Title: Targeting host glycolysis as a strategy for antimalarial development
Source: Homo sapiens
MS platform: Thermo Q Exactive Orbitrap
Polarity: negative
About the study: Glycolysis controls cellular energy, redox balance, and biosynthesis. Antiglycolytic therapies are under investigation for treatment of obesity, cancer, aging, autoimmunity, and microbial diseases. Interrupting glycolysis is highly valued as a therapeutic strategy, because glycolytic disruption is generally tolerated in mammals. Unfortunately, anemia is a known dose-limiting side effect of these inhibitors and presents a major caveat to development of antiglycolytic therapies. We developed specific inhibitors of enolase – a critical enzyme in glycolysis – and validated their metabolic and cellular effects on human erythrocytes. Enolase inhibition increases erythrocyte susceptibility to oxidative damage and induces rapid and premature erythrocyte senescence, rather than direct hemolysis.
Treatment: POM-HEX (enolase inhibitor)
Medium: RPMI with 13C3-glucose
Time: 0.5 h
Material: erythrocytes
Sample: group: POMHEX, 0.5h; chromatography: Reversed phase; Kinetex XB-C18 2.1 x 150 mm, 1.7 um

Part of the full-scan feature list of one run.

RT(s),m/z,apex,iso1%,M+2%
83,394.234,2.4e4,-,-
83,125.016,1.8e4,-,-
84,376.963,1.1e5,-,-
84,392.937,9.6e4,-,-
84,365.031,9.0e4,-,-
84,196.982,8.3e4,-,-
84,463.009,7.9e4,-,-
84,360.989,6.4e4,-,-
84,230.046,6.2e4,-,-
84,298.931,5.6e4,-,-
84,474.940,4.9e4,-,-
84,494.956,4.7e4,-,-
84,458.966,4.3e4,-,-
84,263.012,3.9e4,-,-
84,396.908,3.4e4,-,-
84,464.966,3.4e4,-,-
84,351.016,2.4e4,-,-
85,78.984,3.0e6,-,-
85,283.028,4.4e5,17,13
85,160.988,2.6e5,-,-
85,176.962,1.5e5,-,-
85,381.005,1.4e5,28,21
85,294.960,1.2e5,-,-
85,146.972,1.0e5,-,-
85,278.986,9.9e4,-,-
85,181.008,9.6e4,-,-
85,396.979,9.4e4,-,-
85,269.013,9.2e4,-,-
85,478.982,8.7e4,27,30
85,162.946,6.6e4,-,-
85,314.905,6.1e4,-,-
85,310.934,5.1e4,-,-
85,366.990,4.5e4,-,-
85,362.948,4.2e4,-,-
85,142.995,4.1e4,-,-
85,271.081,3.5e4,-,-
85,280.944,3.2e4,-,-
85,360.932,2.9e4,-,-
85,378.922,2.8e4,-,-
85,412.882,2.8e4,-,-
85,408.911,2.7e4,-,-
85,576.959,2.4e4,-,-
85,182.967,2.0e4,-,-
85,166.993,1.8e4,-,-
85,60.016,3.2e6,-,-
85,154.061,7.0e5,7,-
85,212.090,5.6e5,10,-
85,299.002,2.9e5,16,22
85,99.005,2.8e5,-,-
85,114.979,1.7e5,-,-
85,198.074,1.6e5,-,-
85,158.969,9.5e4,-,-
85,278.043,7.0e4,-,-
85,278.929,5.5e4,-,-
85,284.986,5.4e4,-,-
85,313.161,5.2e4,-,-
85,262.069,5.0e4,-,-
85,180.960,4.9e4,-,-
85,196.934,4.7e4,-,-
85,454.237,4.2e4,-,-
85,262.955,4.2e4,-,-
85,218.022,4.0e4,-,-
85,246.020,3.1e4,-,-
85,128.994,3.1e4,-,-
85,212.957,3.1e4,-,-
85,100.963,2.9e4,-,-
85,201.014,2.9e4,-,-
85,382.964,2.7e4,-,-
85,333.950,2.7e4,-,-
85,376.906,2.5e4,-,-
85,338.995,2.4e4,-,-
85,239.059,2.2e4,-,-
85,174.107,2.2e4,-,-
86,130.086,5.7e6,6,-
86,180.065,6.2e5,-,-
86,228.064,3.6e5,9,11
86,135.030,1.5e5,-,-
86,214.048,1.2e5,-,-
86,85.039,8.9e4,-,-
86,84.989,4.6e4,-,-
86,248.036,3.5e4,-,-
86,170.079,3.4e4,-,-
86,232.062,2.9e4,-,-
86,370.076,2.5e4,-,-
86,178.050,2.4e4,-,-
86,118.979,2.2e4,-,-
86,318.974,1.9e4,-,-
86,354.102,1.9e4,-,-
86,303.000,1.8e4,-,-
87,115.919,6.2e5,-,-
87,130.943,1.6e5,-,-
87,241.018,4.1e4,-,-
87,276.937,3.6e4,-,-
87,100.932,2.7e4,-,-
87,113.925,2.6e4,-,-
87,373.209,2.3e4,-,-
87,271.001,1.7e4,-,-
88,132.922,4.4e4,-,-
88,258.083,3.8e4,-,-
88,260.963,3.1e4,-,-
88,162.964,2.9e4,-,-
88,134.969,2.8e4,-,-
88,256.991,2.8e4,-,-
88,303.112,1.4e4,-,-
88,64.960,1.4e4,-,-
88,201.025,5.6e6,10,14
88,60.016,2.2e6,-,-
88,159.014,5.1e5,4,11
88,172.993,1.0e5,-,-
88,160.934,1.0e5,-,-
88,188.009,9.9e4,22,-
88,138.055,7.6e4,-,-
88,117.003,7.1e4,-,-
88,160.014,6.1e4,-,-
88,273.101,2.5e4,-,-
88,198.944,2.4e4,-,-
88,177.981,2.1e4,-,-
88,134.951,1.3e4,-,-
88,180.956,1.3e4,-,-
89,94.979,1.7e6,-,-
89,187.009,9.7e5,3,14
89,343.037,1.2e5,30,26
89,236.992,1.0e5,-,-
89,178.959,9.6e4,-,-
89,346.055,7.8e4,-,-
89,144.998,7.7e4,-,-
89,301.026,7.4e4,27,41
89,238.981,7.1e4,-,-
89,206.981,5.7e4,-,-
89,159.938,4.9e4,-,-
89,174.001,4.2e4,-,-
89,329.021,3.6e4,-,-
89,157.034,3.5e4,-,-
89,150.888,2.1e4,-,-
89,377.985,2.0e4,-,-
89,287.011,1.9e4,-,-
89,222.976,1.9e4,-,-
89,259.016,1.3e4,-,-
89,186.087,1.3e4,-,-
89,220.970,1.3e4,-,-
89,320.972,1.3e4,-,-
89,164.943,1.2e4,-,-
90,114.948,1.6e4,-,-
90,176.970,1.2e4,-,-
91,78.984,3.9e6,1,5
91,65.957,7.1e4,-,-
91,240.969,4.2e4,-,-
91,255.945,2.3e4,-,-
91,118.991,1.3e4,-,-
91,94.979,3.4e6,1,4
91,63.961,1.4e6,-,-
91,178.910,3.2e5,-,-
91,220.997,2.0e5,10,13
91,96.958,2.0e5,-,-
91,117.995,1.1e5,-,-
91,80.964,6.0e4,-,-
91,93.971,4.4e4,-,-
91,109.990,4.2e4,-,-
91,179.910,4.1e4,-,-
91,125.961,3.9e4,-,-
91,95.951,3.7e4,-,-
91,163.886,3.7e4,-,-
91,95.979,3.6e4,-,-
91,79.984,3.1e4,-,-
91,210.900,3.1e4,-,-
91,119.975,2.8e4,-,-
91,136.006,2.6e4,-,-
91,121.990,2.4e4,-,-
91,152.001,2.3e4,-,-
91,135.970,1.9e4,-,-
91,176.916,1.9e4,-,-
91,112.953,1.8e4,-,-
91,254.948,1.7e4,-,-
91,256.964,1.3e4,-,-
91,180.906,1.2e4,-,-
91,378.984,1.0e4,-,-
92,85.003,4.8e5,-,-
92,192.957,1.7e4,-,-
92,238.989,1.4e4,-,-
92,237.992,1.4e4,-,-
92,60.987,1.3e4,-,-
92,74.992,1.2e4,-,-
93,216.853,1.4e5,-,-
93,194.905,4.2e4,-,-
93,217.853,2.7e4,-,-
93,335.974,2.2e4,-,-
93,134.895,1.8e4,-,-
93,214.859,1.5e4,-,-
93,144.922,1.2e4,-,-
93,171.014,1.1e4,-,-
93,238.912,1.0e4,-,-
94,158.938,2.1e5,-,-
94,156.943,1.3e4,-,-
94,130.086,5.9e6,6,-
94,180.065,4.4e5,8,-
94,272.099,1.9e5,15,16
94,212.090,1.3e5,-,-
94,136.050,5.4e4,-,-
94,307.047,3.5e4,-,-
94,156.998,3.1e4,-,-
94,306.049,2.6e4,-,-
94,230.088,2.6e4,-,-
94,288.076,2.6e4,-,-
94,198.074,2.3e4,-,-
94,196.060,1.5e4,-,-
94,553.663,1.4e4,-,-
94,322.078,1.2e4,-,-
95,78.984,1.3e6,-,-
95,135.030,5.9e4,-,-
95,146.081,1.8e4,-,-
95,354.102,1.4e4,-,-
96,184.009,1.4e4,-,-
96,334.977,1.3e4,-,-
96,196.894,1.2e4,-,-
97,68.013,1.6e6,-,-
97,85.003,8.2e5,-,-
97,75.007,6.9e5,-,-
97,174.933,2.2e4,-,-
97,376.987,2.0e4,-,-
97,373.209,1.9e4,-,-
97,116.931,1.6e4,-,-
97,215.004,1.2e4,-,-
97,174.946,1.2e4,-,-
97,359.014,2.7e4,-,-
97,222.120,1.1e4,-,-
97,134.924,1.1e4,-,-
98,83.023,1.2e6,-,-
99,72.991,4.0e5,-,-
99,217.020,1.5e4,-,-
99,118.931,1.1e4,-,-
100,132.945,1.0e4,-,-
100,60.016,1.3e6,-,-
101,60.016,1.4e6,-,-
101,78.984,9.4e5,-,-
101,137.045,1.2e4,-,-
102,68.013,1.6e6,-,-
102,83.023,1.3e6,-,-
102,75.007,7.6e5,-,-
102,136.050,9.1e4,-,-
102,178.050,2.1e4,-,-
103,85.011,1.0e4,-,-
104,60.016,1.6e6,1,-
104,68.012,1.5e6,-,-
104,72.991,4.5e5,-,-
104,237.973,1.0e4,-,-
110,60.016,1.2e6,-,-
111,138.055,1.5e5,7,-
111,106.979,1.1e4,-,-
111,68.013,1.3e6,-,-
111,83.023,1.1e6,-,-
111,184.985,1.7e4,-,-
112,182.045,1.1e4,-,-
114,85.003,8.7e5,-,-
114,75.007,8.2e5,-,-
115,68.012,1.5e6,-,-
115,83.023,1.3e6,-,-
115,65.997,3.2e5,-,-
115,74.023,2.7e5,-,-
115,91.028,9.5e4,-,-
115,136.050,8.6e4,-,-
116,102.063,1.2e4,-,-
120,68.013,1.3e6,-,-
122,68.012,1.5e6,-,-
122,85.003,8.7e5,-,-
122,75.007,8.4e5,-,-
122,72.991,4.8e5,-,-
122,74.023,2.6e5,-,-
122,125.034,1.6e5,-,-
122,136.050,1.0e5,-,-
122,152.045,6.1e4,-,-
122,60.018,2.5e4,-,-
122,165.066,1.1e4,-,-
123,60.016,1.5e6,-,-
123,190.053,1.5e4,-,-
126,68.012,1.4e6,-,-
127,85.003,8.4e5,-,-
127,98.023,7.4e5,-,-
127,148.050,5.0e4,-,-
129,136.050,9.6e4,-,-
129,68.012,1.5e6,-,-
129,75.007,7.9e5,-,-
129,74.023,2.5e5,-,-
129,60.017,5.4e4,-,-
137,85.003,7.8e5,-,-
137,74.023,2.3e5,-,-
138,60.016,1.4e6,-,-
138,68.013,1.4e6,-,-
138,83.023,1.2e6,-,-
138,75.007,7.8e5,-,-
140,60.016,1.5e6,-,-
140,68.012,1.4e6,-,-
140,74.023,2.6e5,-,-
141,83.023,1.2e6,-,-
141,85.003,8.1e5,-,-
142,91.028,9.9e4,-,-
142,136.050,9.2e4,-,-
144,75.007,7.8e5,-,-
144,60.018,2.7e4,-,-
147,68.013,1.4e6,-,-
147,83.023,1.2e6,-,-
147,98.023,7.4e5,-,-
147,91.028,1.0e5,-,-
149,75.007,7.9e5,-,-
149,74.023,2.4e5,-,-
149,196.061,1.1e4,-,-
149,68.012,1.5e6,-,-
149,164.070,5.5e5,-,-
149,147.044,2.6e4,-,-
150,60.016,1.6e6,1,-
150,246.074,1.1e4,-,-
152,165.074,5.3e4,-,-
152,180.065,2.2e4,-,-
152,75.007,8.0e5,-,-
154,91.028,9.8e4,-,-
154,136.050,9.5e4,-,-
156,60.018,4.7e4,-,-
156,60.018,2.5e4,-,-
157,60.016,1.6e6,-,-
157,68.012,1.5e6,-,-
157,85.003,8.6e5,-,-
157,75.007,8.0e5,-,-
157,98.023,7.4e5,-,-
157,72.991,4.7e5,-,-
157,74.023,2.7e5,-,-
158,83.023,1.2e6,-,-
163,85.003,8.1e5,-,-
167,60.016,1.4e6,1,-
167,75.007,7.8e5,-,-
167,136.050,9.5e4,-,-
168,68.012,1.4e6,-,-
169,91.028,1.0e5,-,-
170,98.023,6.4e5,-,-
173,60.016,1.5e6,-,-
175,60.016,1.3e6,-,-
177,68.013,1.3e6,-,-
178,83.023,1.2e6,-,-
178,75.007,7.8e5,-,-
178,98.023,6.9e5,-,-
178,74.023,2.5e5,-,-
178,136.050,9.5e4,-,-
